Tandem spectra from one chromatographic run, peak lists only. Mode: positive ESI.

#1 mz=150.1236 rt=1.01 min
msms = {92.053: 7, 103.977: 10, 106.064: 9, 107.085: 3, 120.082: 19, 121.087: 11, 132.079: 7, 134.096: 56, 134.948: 11, 135.104: 100, 136.105: 7, 148.109: 7, 150.124: 29}

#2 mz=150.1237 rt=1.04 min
msms = {105.953: 13, 106.066: 9, 107.071: 9, 116.931: 13, 118.066: 19, 120.082: 12, 121.087: 11, 122.101: 11, 132.081: 10, 134.097: 37, 135.106: 100, 135.168: 3, 150.127: 22}

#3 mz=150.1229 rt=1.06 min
msms = {64.918: 9, 92.058: 12, 106.063: 10, 107.073: 11, 108.080: 12, 116.930: 10, 117.067: 10, 118.075: 10, 119.072: 6, 120.079: 37, 122.103: 12, 134.096: 92, 135.105: 100, 136.110: 23}

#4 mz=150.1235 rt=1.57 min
msms = {98.974: 7, 100.954: 7, 104.942: 9, 106.064: 10, 107.071: 11, 110.007: 8, 117.072: 6, 120.081: 32, 121.085: 9, 122.097: 4, 133.949: 4, 134.098: 64, 135.104: 100, 136.109: 8, 137.149: 3, 148.114: 8}

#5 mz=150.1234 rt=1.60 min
msms = {93.073: 10, 99.861: 9, 107.085: 8, 116.930: 16, 118.075: 7, 119.068: 10, 120.081: 31, 120.943: 6, 134.096: 70, 134.941: 14, 135.104: 100, 135.134: 10, 136.109: 18}

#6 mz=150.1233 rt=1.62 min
msms = {91.057: 10, 105.056: 7, 106.062: 7, 107.083: 8, 108.982: 6, 110.975: 9, 119.074: 7, 120.078: 12, 134.097: 56, 134.942: 6, 135.104: 100, 136.108: 4, 136.930: 4}

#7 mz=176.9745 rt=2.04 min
msms = {100.950: 11, 101.950: 10, 114.971: 17, 116.932: 30, 120.939: 25, 120.957: 15, 122.947: 51, 134.947: 12, 138.952: 45, 139.953: 14, 140.962: 23, 148.946: 9, 150.021: 13, 154.944: 12, 156.961: 100, 157.961: 18, 158.971: 43, 159.973: 13, 166.942: 14, 168.969: 12, 174.012: 13, 174.973: 41}

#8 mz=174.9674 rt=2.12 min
msms = {89.951: 22, 101.952: 21, 116.934: 18, 120.939: 36, 122.949: 28, 133.978: 22, 134.942: 23, 138.865: 16, 138.952: 53, 139.955: 17, 140.944: 50, 140.959: 36, 152.951: 18, 156.961: 100, 157.965: 31, 158.968: 63, 166.962: 16, 172.955: 20, 173.055: 26}

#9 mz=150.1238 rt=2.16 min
msms = {104.050: 12, 106.066: 11, 107.079: 23, 116.929: 25, 118.065: 17, 120.079: 18, 134.097: 100, 134.944: 17, 135.105: 85, 135.129: 11, 136.113: 12, 136.972: 12, 146.965: 10, 148.111: 13, 150.128: 28}

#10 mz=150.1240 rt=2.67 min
msms = {106.068: 9, 107.068: 6, 117.937: 7, 118.071: 10, 119.078: 8, 120.080: 19, 122.013: 6, 122.063: 6, 122.090: 8, 134.009: 6, 134.096: 52, 134.953: 5, 135.104: 100, 136.107: 13, 137.091: 6, 137.114: 5, 148.118: 3}

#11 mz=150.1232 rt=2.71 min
msms = {93.069: 3, 95.071: 3, 97.965: 5, 104.008: 3, 106.066: 9, 107.077: 5, 116.936: 5, 118.064: 5, 120.081: 18, 121.087: 4, 122.099: 9, 122.971: 5, 134.098: 44, 135.104: 100, 136.107: 12}

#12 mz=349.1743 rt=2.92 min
msms = {137.063: 64, 139.013: 71, 139.039: 79, 171.120: 86, 175.008: 60, 176.890: 65, 189.057: 82, 191.038: 75, 191.109: 53, 191.944: 67, 193.084: 67, 242.917: 47, 248.941: 71, 256.885: 71, 268.910: 100, 269.041: 53, 284.888: 82, 292.877: 61, 306.889: 65, 308.911: 47, 313.207: 65, 320.872: 75}

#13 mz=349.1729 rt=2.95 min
msms = {101.951: 71, 124.048: 53, 124.086: 72, 139.076: 53, 164.914: 100, 179.993: 41, 204.003: 69, 215.070: 44, 216.880: 52, 224.875: 52, 225.003: 67, 254.146: 52, 255.927: 67, 259.892: 59, 266.894: 40, 268.966: 58, 270.902: 59, 270.977: 69, 280.914: 94, 281.085: 65, 285.917: 74, 319.882: 60}

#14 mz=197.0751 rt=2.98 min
msms = {94.945: 14, 108.963: 18, 109.063: 15, 116.931: 18, 117.950: 19, 120.956: 19, 122.947: 17, 129.022: 19, 134.941: 16, 138.952: 65, 138.996: 16, 156.962: 100, 157.014: 12, 157.963: 14, 158.973: 33, 161.017: 26, 174.940: 18, 174.973: 25, 176.982: 26, 181.931: 13, 182.033: 11, 192.984: 15}

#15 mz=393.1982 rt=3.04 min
msms = {101.950: 44, 110.073: 36, 117.037: 53, 147.113: 54, 149.021: 100, 151.076: 42, 169.054: 42, 177.009: 40, 190.950: 50, 211.038: 55, 226.040: 40, 243.150: 50, 253.924: 43, 279.921: 36, 296.882: 39, 299.205: 49, 309.142: 35, 339.208: 42, 340.900: 37, 342.146: 46, 380.174: 37, 390.137: 55}

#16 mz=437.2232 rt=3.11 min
msms = {120.078: 100, 210.108: 83, 222.906: 73, 225.057: 69, 252.869: 80, 269.031: 71, 269.969: 89, 286.910: 67, 316.895: 90, 332.316: 87, 333.169: 51, 338.863: 57, 339.211: 49, 343.882: 51, 356.180: 64, 359.874: 54, 376.886: 81, 379.154: 70, 390.743: 49, 392.870: 49, 394.825: 66, 399.827: 57}

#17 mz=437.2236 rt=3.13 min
msms = {177.039: 77, 182.971: 70, 183.120: 90, 195.924: 78, 218.113: 67, 241.914: 70, 251.743: 70, 251.860: 75, 270.110: 82, 270.846: 70, 280.901: 100, 289.082: 69, 297.150: 77, 299.915: 73, 301.088: 62, 302.962: 70, 324.902: 73, 339.223: 84, 355.133: 75, 367.217: 74, 367.961: 85, 380.034: 75}

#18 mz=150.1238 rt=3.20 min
msms = {94.061: 4, 106.062: 5, 107.087: 5, 115.054: 4, 117.052: 9, 118.062: 4, 120.081: 16, 121.087: 5, 122.017: 5, 133.089: 4, 134.097: 42, 134.122: 5, 135.104: 100, 136.109: 9, 148.111: 4, 150.127: 15}

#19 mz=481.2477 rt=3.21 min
msms = {99.053: 92, 175.034: 86, 231.113: 95, 237.100: 67, 265.102: 78, 280.071: 83, 298.912: 92, 301.374: 94, 310.939: 63, 321.871: 86, 339.237: 100, 345.083: 92, 355.970: 73, 358.019: 80, 359.863: 91, 372.779: 66, 387.218: 80, 387.845: 69, 404.021: 83, 424.036: 95, 425.172: 86, 479.264: 70}

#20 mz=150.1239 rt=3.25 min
msms = {91.054: 7, 92.054: 6, 96.083: 7, 101.954: 4, 103.057: 7, 106.070: 6, 107.073: 11, 107.087: 9, 117.069: 8, 120.080: 11, 121.002: 11, 121.083: 11, 122.017: 5, 132.085: 7, 134.096: 57, 134.939: 5, 135.105: 100, 135.168: 3, 136.109: 16, 137.112: 7, 137.179: 3, 144.946: 4}

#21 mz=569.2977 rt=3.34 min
msms = {123.084: 65, 124.988: 56, 163.074: 74, 291.166: 65, 304.165: 68, 316.056: 62, 325.125: 63, 329.170: 59, 341.164: 81, 345.819: 80, 364.191: 92, 375.004: 87, 383.873: 100, 387.904: 74, 389.937: 73, 417.887: 94, 422.951: 58, 423.147: 67, 471.799: 64, 484.007: 74, 484.796: 68, 525.049: 68}

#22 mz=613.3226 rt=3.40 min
msms = {107.964: 70, 118.974: 82, 277.105: 71, 281.088: 66, 281.131: 55, 286.176: 70, 327.080: 61, 331.087: 58, 421.859: 91, 422.853: 52, 430.825: 73, 468.817: 86, 469.943: 64, 491.801: 100, 493.825: 65, 502.701: 69, 522.880: 77, 526.276: 75, 532.003: 52, 548.470: 94, 608.420: 52, 611.335: 52}

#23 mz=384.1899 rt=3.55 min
msms = {95.083: 57, 100.992: 71, 165.062: 76, 169.048: 86, 180.974: 52, 184.058: 64, 187.035: 61, 190.955: 63, 217.071: 57, 225.105: 55, 249.104: 100, 250.888: 60, 251.122: 60, 267.086: 63, 291.082: 72, 291.153: 55, 307.189: 53, 318.108: 68, 324.160: 53, 331.207: 55, 334.412: 67, 382.202: 53}

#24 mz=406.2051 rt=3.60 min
msms = {88.015: 73, 107.966: 80, 133.087: 71, 157.084: 90, 191.065: 61, 220.046: 64, 247.036: 80, 250.955: 54, 282.933: 93, 289.867: 54, 293.146: 70, 296.883: 51, 308.181: 54, 315.243: 59, 323.974: 91, 330.089: 57, 334.926: 100, 335.072: 76, 337.159: 84, 345.420: 86, 355.850: 76, 404.212: 77}

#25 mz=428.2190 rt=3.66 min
msms = {121.102: 71, 123.084: 65, 149.040: 56, 167.047: 52, 184.101: 51, 205.084: 71, 205.124: 55, 219.099: 59, 227.935: 56, 276.079: 45, 326.925: 48, 327.937: 69, 348.407: 59, 360.804: 65, 363.186: 88, 365.366: 100, 368.836: 50, 383.261: 50, 388.837: 50, 388.884: 50, 413.112: 60, 419.752: 84}

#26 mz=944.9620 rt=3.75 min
msms = {107.966: 59, 135.002: 81, 313.126: 62, 321.125: 86, 331.145: 25, 437.460: 100, 492.128: 66, 523.231: 34, 573.112: 73, 642.203: 70, 700.795: 56, 721.856: 70, 723.804: 51, 749.519: 88, 759.814: 78, 772.113: 62, 828.633: 44, 888.174: 49, 922.019: 27, 932.656: 36}

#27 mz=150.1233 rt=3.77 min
msms = {92.895: 3, 93.071: 4, 94.065: 2, 106.069: 7, 107.073: 4, 108.076: 2, 109.103: 3, 115.957: 3, 120.080: 12, 121.090: 4, 131.973: 3, 132.080: 2, 134.096: 49, 134.949: 3, 135.104: 100, 136.107: 10, 148.113: 3}

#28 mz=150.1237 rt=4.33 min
msms = {91.063: 3, 100.952: 3, 102.046: 3, 103.052: 4, 106.064: 3, 108.080: 3, 108.903: 2, 116.068: 3, 117.072: 3, 118.066: 3, 119.059: 3, 119.076: 4, 120.079: 20, 121.087: 3, 122.094: 3, 133.087: 3, 134.097: 41, 134.140: 3, 135.104: 100, 136.107: 16, 150.128: 19}

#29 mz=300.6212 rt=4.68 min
msms = {119.087: 26, 121.100: 26, 149.043: 29, 180.081: 26, 198.080: 27, 201.004: 30, 206.100: 50, 207.093: 26, 208.117: 28, 210.137: 26, 222.203: 24, 230.126: 56, 235.125: 48, 243.728: 26, 244.131: 100, 245.924: 26, 253.136: 42, 255.134: 26, 262.139: 25, 268.161: 25}

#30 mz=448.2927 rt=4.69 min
msms = {105.076: 18, 119.087: 31, 147.118: 25, 158.080: 23, 158.118: 19, 159.115: 22, 199.150: 24, 209.133: 22, 212.173: 19, 213.167: 58, 214.178: 20, 225.163: 24, 227.145: 40, 241.157: 21, 243.177: 19, 295.246: 25, 319.245: 28, 320.238: 23, 337.255: 100, 338.254: 21, 412.283: 19, 413.295: 23}

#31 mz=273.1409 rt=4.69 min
msms = {107.085: 86, 113.986: 76, 134.064: 36, 159.121: 43, 161.133: 39, 172.120: 38, 190.089: 57, 203.088: 52, 222.138: 71, 231.144: 53, 235.128: 50, 242.189: 39, 244.132: 100, 253.134: 61}

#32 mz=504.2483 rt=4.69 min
msms = {103.091: 49, 124.048: 54, 235.097: 54, 239.127: 68, 249.120: 60, 253.075: 55, 261.055: 50, 282.923: 69, 291.116: 48, 307.116: 52, 370.891: 62, 371.033: 53, 416.310: 46, 452.260: 65, 466.208: 97, 478.785: 48, 483.224: 95, 486.253: 100, 487.264: 79, 488.704: 61, 501.980: 66, 502.460: 56}

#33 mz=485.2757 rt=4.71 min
msms = {145.044: 9, 148.121: 8, 155.114: 8, 156.065: 8, 221.089: 8, 241.162: 8, 244.166: 9, 253.144: 12, 261.019: 8, 319.232: 12, 337.253: 20, 338.255: 13, 412.285: 100, 413.290: 29, 414.286: 8, 430.297: 35, 431.305: 17, 448.302: 8, 467.321: 9, 468.283: 8, 476.276: 9, 483.257: 11}

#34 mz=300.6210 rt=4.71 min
msms = {101.064: 71, 107.088: 91, 114.956: 63, 122.102: 100, 127.039: 77, 137.100: 80, 164.156: 65, 167.057: 91, 190.090: 83, 194.092: 91, 203.977: 73, 204.125: 77, 212.930: 62, 220.155: 65, 221.125: 79, 242.109: 81, 244.134: 74, 245.135: 85, 250.936: 64, 253.141: 81, 259.934: 73, 264.132: 71}

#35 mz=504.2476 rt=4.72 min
msms = {95.088: 73, 99.047: 89, 174.096: 65, 194.092: 66, 204.122: 87, 247.104: 73, 252.910: 61, 293.177: 71, 309.090: 60, 318.879: 60, 333.234: 75, 336.063: 60, 347.858: 61, 347.973: 61, 360.422: 76, 365.134: 78, 387.254: 71, 397.138: 86, 414.266: 81, 432.810: 63, 486.248: 100, 487.248: 99}

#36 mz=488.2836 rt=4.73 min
msms = {133.080: 34, 189.122: 36, 211.162: 37, 214.035: 40, 217.153: 35, 253.112: 38, 256.971: 49, 265.144: 36, 271.898: 46, 294.965: 43, 304.884: 42, 319.234: 41, 350.833: 46, 391.077: 34, 407.111: 37, 413.274: 100, 414.272: 76, 421.180: 36, 431.280: 43, 439.839: 44, 470.290: 82, 471.290: 35}

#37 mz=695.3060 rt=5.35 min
msms = {181.113: 66, 225.113: 83, 251.156: 75, 281.131: 89, 321.817: 67, 363.261: 86, 384.158: 72, 396.170: 86, 406.159: 98, 419.271: 100, 439.242: 75, 455.205: 72, 465.273: 66, 503.566: 81, 505.305: 84, 513.926: 72, 515.909: 72, 537.797: 73, 550.256: 84, 553.772: 66, 582.329: 67, 633.372: 69}

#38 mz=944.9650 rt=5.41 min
msms = {107.966: 100, 218.922: 84, 220.057: 28, 442.247: 48, 533.276: 85, 553.296: 79, 607.307: 64, 685.772: 28, 696.865: 64, 703.685: 51, 732.886: 31, 753.759: 43, 763.368: 51, 785.744: 92, 810.799: 66, 814.680: 67, 845.087: 59, 930.542: 38, 932.243: 61}

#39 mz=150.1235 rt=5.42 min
msms = {92.053: 3, 93.069: 4, 94.082: 3, 105.058: 6, 106.065: 8, 107.073: 8, 108.076: 3, 116.064: 3, 116.934: 3, 117.070: 3, 119.072: 3, 120.082: 17, 122.097: 4, 133.072: 3, 133.089: 3, 134.096: 50, 134.858: 2, 134.942: 3, 135.104: 100, 135.942: 2, 136.109: 20, 150.127: 23}

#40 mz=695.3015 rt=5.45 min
msms = {137.060: 64, 220.140: 67, 235.084: 87, 238.112: 68, 243.135: 59, 275.120: 55, 277.131: 71, 325.164: 63, 331.217: 68, 336.191: 56, 350.155: 61, 357.654: 100, 381.191: 60, 446.127: 77, 483.044: 80, 505.198: 56, 527.171: 69, 529.248: 60, 559.129: 59, 565.297: 60, 579.318: 56, 692.336: 65}

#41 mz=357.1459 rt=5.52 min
msms = {96.094: 20, 123.037: 20, 143.016: 21, 149.142: 21, 156.041: 59, 158.994: 53, 163.069: 21, 182.041: 19, 185.012: 19, 193.164: 22, 195.103: 71, 213.090: 20, 225.251: 20, 228.055: 50, 228.090: 23, 237.072: 33, 262.088: 21, 276.130: 95, 293.049: 100, 294.063: 31, 311.071: 36, 315.169: 28}

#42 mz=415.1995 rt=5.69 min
msms = {91.055: 15, 103.058: 12, 107.086: 25, 115.054: 12, 117.067: 12, 119.086: 100, 120.089: 29, 135.080: 46, 153.056: 12, 158.020: 12, 173.102: 12, 190.021: 12, 219.081: 15, 222.901: 14, 223.019: 12, 244.925: 13, 253.116: 12, 274.979: 12, 278.143: 17, 294.808: 12, 331.185: 11, 413.181: 15}

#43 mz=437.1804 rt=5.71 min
msms = {123.086: 81, 135.080: 76, 144.929: 72, 157.019: 77, 175.037: 72, 175.116: 72, 181.052: 96, 196.919: 86, 205.133: 81, 209.117: 100, 215.146: 77, 225.152: 69, 257.121: 92, 265.145: 74, 273.114: 72, 277.078: 73, 287.159: 80, 292.877: 76, 303.120: 96, 307.119: 85, 307.141: 72, 333.205: 72}

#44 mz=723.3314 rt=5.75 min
msms = {135.009: 70, 158.957: 70, 207.066: 65, 210.154: 68, 252.129: 70, 323.143: 68, 345.212: 57, 351.165: 72, 363.178: 59, 397.209: 62, 423.196: 55, 468.890: 76, 509.241: 65, 520.807: 68, 549.235: 61, 562.211: 55, 564.743: 88, 580.737: 70, 609.314: 62, 611.251: 100, 662.868: 62, 721.326: 59}

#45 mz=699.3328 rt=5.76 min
msms = {133.062: 50, 135.120: 54, 171.115: 58, 175.140: 50, 197.078: 52, 197.118: 56, 201.164: 52, 261.083: 64, 261.183: 56, 267.208: 49, 271.124: 48, 286.223: 47, 311.066: 58, 373.160: 48, 377.258: 100, 390.837: 50, 391.270: 58, 448.922: 47, 452.984: 47, 465.290: 56, 616.833: 47, 632.932: 57}

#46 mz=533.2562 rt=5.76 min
msms = {95.050: 73, 111.080: 81, 147.031: 75, 163.081: 61, 163.147: 79, 179.113: 64, 189.051: 73, 194.095: 64, 263.058: 96, 264.141: 84, 265.099: 65, 279.030: 96, 299.945: 77, 320.954: 71, 333.176: 63, 371.229: 75, 394.382: 100, 447.279: 73, 461.448: 68, 477.327: 69, 499.266: 65, 505.847: 83}

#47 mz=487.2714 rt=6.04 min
msms = {104.106: 100, 109.102: 65, 134.067: 59, 145.046: 48, 155.107: 60, 185.042: 51, 191.065: 35, 232.926: 41, 259.882: 55, 274.078: 36, 277.134: 41, 318.818: 45, 320.391: 38, 328.878: 33, 341.124: 38, 386.345: 33, 393.111: 40, 411.173: 54, 423.303: 45, 425.176: 33, 429.228: 36, 469.205: 42}

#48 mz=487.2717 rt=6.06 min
msms = {124.055: 75, 156.080: 61, 179.105: 86, 195.097: 69, 245.066: 78, 259.017: 94, 267.164: 76, 285.099: 71, 293.958: 61, 305.093: 85, 325.243: 100, 365.256: 74, 370.883: 69, 373.068: 69, 383.218: 64, 390.818: 89, 397.023: 65, 405.162: 61, 416.297: 87, 447.873: 79, 458.277: 74, 485.291: 67}

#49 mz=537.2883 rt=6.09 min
msms = {119.085: 65, 123.121: 71, 139.920: 84, 165.098: 70, 189.136: 96, 193.090: 66, 209.074: 70, 216.075: 95, 245.090: 64, 250.135: 72, 253.068: 70, 279.129: 76, 304.884: 67, 330.244: 75, 363.185: 69, 375.248: 66, 381.362: 70, 389.882: 70, 419.267: 100, 456.995: 88, 465.866: 67, 535.297: 88}

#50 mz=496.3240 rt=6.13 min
msms = {125.001: 9, 158.962: 8, 165.067: 9, 184.074: 100, 185.076: 17, 191.109: 9, 231.025: 10, 240.921: 9, 248.172: 7, 250.195: 11, 269.191: 8, 275.976: 9, 277.194: 8, 278.890: 10, 281.178: 9, 310.918: 10, 313.278: 10, 369.214: 7, 382.794: 8, 401.269: 8, 408.296: 7, 408.884: 8}

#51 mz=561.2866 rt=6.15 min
msms = {104.106: 100, 105.111: 82, 107.970: 83, 123.040: 56, 132.100: 56, 139.069: 62, 217.092: 62, 224.064: 59, 233.230: 56, 239.087: 59, 276.132: 57, 291.163: 79, 310.915: 57, 322.139: 77, 331.192: 67, 341.889: 78, 349.218: 78, 352.864: 59, 370.037: 85, 386.929: 60, 391.184: 59, 448.033: 76}

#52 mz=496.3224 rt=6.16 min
msms = {97.067: 13, 99.081: 15, 107.083: 12, 111.051: 14, 116.042: 15, 163.150: 12, 167.070: 12, 172.127: 12, 180.108: 12, 184.076: 100, 185.072: 20, 186.078: 15, 226.954: 13, 243.045: 14, 247.906: 13, 253.116: 13, 295.181: 12, 321.875: 12, 331.855: 15, 363.266: 13, 388.135: 12, 433.208: 13}

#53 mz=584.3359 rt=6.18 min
msms = {158.958: 17, 197.121: 13, 215.067: 14, 253.880: 12, 298.878: 14, 317.207: 16, 326.174: 13, 335.199: 13, 337.228: 13, 411.254: 20, 425.260: 16, 426.271: 16, 467.255: 14, 481.256: 29, 487.135: 13, 522.763: 14, 525.282: 100, 526.285: 52, 527.263: 14, 528.823: 15, 581.318: 14, 581.377: 13}

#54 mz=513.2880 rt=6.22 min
msms = {124.046: 85, 133.103: 65, 177.166: 79, 178.094: 76, 189.122: 58, 191.115: 82, 226.957: 63, 236.903: 100, 277.894: 55, 279.199: 54, 280.901: 59, 336.052: 62, 343.156: 87, 343.182: 65, 353.313: 85, 377.230: 68, 401.855: 54, 408.904: 70, 437.018: 59, 445.248: 66, 493.174: 73, 495.360: 58}

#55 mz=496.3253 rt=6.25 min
msms = {104.108: 27, 120.079: 5, 125.001: 7, 126.000: 4, 166.071: 5, 181.031: 6, 184.074: 100, 185.075: 7, 186.076: 9, 197.083: 4, 199.042: 5, 252.129: 5, 258.113: 7, 260.942: 4, 277.134: 5, 313.274: 7, 314.275: 5, 321.244: 4, 373.160: 5, 419.287: 5, 479.336: 7, 493.378: 6}

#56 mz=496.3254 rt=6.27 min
msms = {104.108: 53, 105.105: 17, 157.089: 13, 165.054: 13, 179.070: 16, 184.074: 100, 185.085: 15, 195.091: 16, 237.105: 16, 239.083: 13, 247.170: 15, 249.183: 16, 256.993: 17, 287.811: 21, 289.159: 13, 293.143: 13, 313.884: 19, 315.119: 16, 337.092: 13, 359.075: 12, 392.879: 17, 494.353: 13}

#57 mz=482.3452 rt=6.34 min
msms = {97.065: 10, 104.107: 100, 105.111: 12, 110.082: 9, 123.084: 9, 125.002: 20, 132.990: 9, 139.074: 11, 162.939: 9, 166.066: 11, 184.073: 52, 211.102: 11, 211.131: 10, 235.139: 10, 237.113: 9, 253.147: 9, 334.161: 9, 351.218: 12, 364.298: 11, 371.248: 10, 386.870: 9, 406.164: 9}

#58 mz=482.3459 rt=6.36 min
msms = {104.106: 97, 123.112: 10, 163.076: 14, 175.954: 12, 184.073: 100, 185.072: 15, 197.081: 16, 235.133: 12, 240.100: 12, 242.905: 12, 255.127: 16, 269.099: 12, 281.141: 11, 281.174: 12, 291.112: 12, 300.925: 14, 309.159: 11, 320.191: 16, 365.183: 11, 421.204: 19, 421.326: 11, 444.258: 11}

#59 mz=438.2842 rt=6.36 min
msms = {139.074: 17, 149.133: 16, 177.089: 18, 188.922: 16, 191.990: 15, 222.903: 16, 253.096: 16, 261.138: 16, 266.284: 100, 267.089: 21, 267.288: 58, 269.916: 18, 281.181: 15, 284.294: 38, 320.900: 16, 323.959: 16, 345.878: 17, 358.196: 18, 379.274: 16, 406.171: 18, 436.228: 19, 438.282: 16}

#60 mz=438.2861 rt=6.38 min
msms = {80.041: 18, 104.107: 17, 137.095: 16, 155.013: 31, 191.137: 20, 198.046: 17, 237.103: 19, 251.128: 17, 263.146: 17, 266.284: 100, 267.286: 32, 267.919: 20, 269.185: 20, 281.933: 17, 284.294: 42, 309.180: 19, 357.094: 18, 365.263: 27, 400.257: 19, 406.152: 19, 413.905: 18, 421.295: 19}

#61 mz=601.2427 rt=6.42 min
msms = {123.079: 98, 139.114: 70, 165.075: 98, 200.961: 80, 207.096: 80, 239.090: 87, 277.214: 98, 305.153: 82, 307.140: 78, 315.158: 75, 331.152: 68, 355.100: 93, 363.254: 95, 377.215: 100, 421.328: 72, 436.320: 68, 450.792: 85, 454.828: 77, 472.565: 88, 521.230: 75, 585.283: 98, 599.373: 100}

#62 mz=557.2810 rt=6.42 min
msms = {123.119: 13, 158.965: 17, 167.042: 17, 169.088: 17, 193.087: 16, 223.094: 13, 239.239: 100, 240.248: 12, 240.912: 12, 251.128: 13, 257.247: 24, 257.277: 14, 313.273: 54, 314.279: 23, 355.077: 12, 356.970: 14, 360.899: 13, 367.263: 21, 442.276: 14, 459.249: 16, 491.144: 14, 493.281: 15}

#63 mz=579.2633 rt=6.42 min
msms = {124.053: 11, 133.085: 9, 230.992: 22, 235.133: 10, 248.999: 18, 251.122: 9, 264.976: 11, 293.170: 12, 311.126: 10, 313.271: 12, 337.217: 9, 347.810: 9, 353.267: 100, 354.269: 17, 355.281: 9, 365.241: 11, 380.341: 12, 395.281: 9, 481.301: 9, 489.351: 9, 561.268: 9, 577.189: 9}

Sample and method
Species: Acropora yongei
Acquired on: maXis
Material: coral tissue extract
Method: C18 UPLC, positive ESI, maXis Q-TOF
Extract: 70% methanol
Dataset: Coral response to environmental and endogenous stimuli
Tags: coral, bleaching, growth, ontogeny
Repository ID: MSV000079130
